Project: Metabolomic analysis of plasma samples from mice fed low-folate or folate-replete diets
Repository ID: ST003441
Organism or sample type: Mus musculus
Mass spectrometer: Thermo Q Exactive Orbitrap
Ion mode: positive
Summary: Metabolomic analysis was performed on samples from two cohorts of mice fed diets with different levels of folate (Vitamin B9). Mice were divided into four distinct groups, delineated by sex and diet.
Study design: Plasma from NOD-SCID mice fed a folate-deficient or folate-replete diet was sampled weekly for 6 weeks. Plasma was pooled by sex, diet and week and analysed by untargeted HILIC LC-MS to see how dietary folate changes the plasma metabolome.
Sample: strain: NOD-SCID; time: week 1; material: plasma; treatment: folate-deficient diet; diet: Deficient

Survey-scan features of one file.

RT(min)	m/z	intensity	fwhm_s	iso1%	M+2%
5.22	165.076	1.1e5	8	-	-
5.22	371.315	1.0e5	28	-	-
5.22	92.822	8.3e4	13	-	-
5.24	92.676	2.0e5	21	-	-
5.24	286.140	1.2e5	35	-	-
5.24	163.075	1.0e5	19	-	-
5.26	90.066	3.7e5	9	-	-
5.26	804.403	2.5e5	14	-	-
5.26	796.524	1.3e5	27	-	-
5.26	126.091	8.5e4	15	-	-
5.26	92.859	7.8e4	14	-	-
5.28	861.093	4.3e5	13	-	-
5.28	841.066	2.9e5	15	-	-
5.28	254.140	1.2e5	11	-	-
5.28	746.603	1.0e5	7	-	-
5.28	839.632	1.0e5	13	-	-
5.28	127.050	1.0e5	7	-	-
5.28	258.145	7.4e4	17	-	-
5.30	312.128	3.8e5	14	-	-
5.30	213.094	3.6e5	171	-	-
5.30	127.056	1.5e5	9	-	-
5.30	125.060	1.0e5	17	-	-
5.30	175.077	9.8e4	9	-	-
5.32	112.087	9.5e5	307	-	-
5.32	141.066	7.4e5	24	-	-
5.32	314.088	5.9e5	12	-	-
5.32	126.103	5.6e5	181	-	-
5.32	193.088	5.6e5	11	-	-
5.32	842.736	4.4e5	17	-	-
5.32	829.753	4.4e5	38	-	-
5.32	861.761	3.7e5	12	-	-
5.32	189.073	2.9e5	15	-	-
5.32	313.091	2.5e5	12	-	-
5.32	144.066	2.5e5	18	-	-
5.32	151.097	2.1e5	7	-	-
5.32	310.147	1.8e5	9	-	-
5.32	192.092	1.7e5	11	-	-
5.32	92.044	1.7e5	41	-	-
5.32	328.139	1.7e5	30	-	-
5.32	122.071	1.7e5	7	-	-
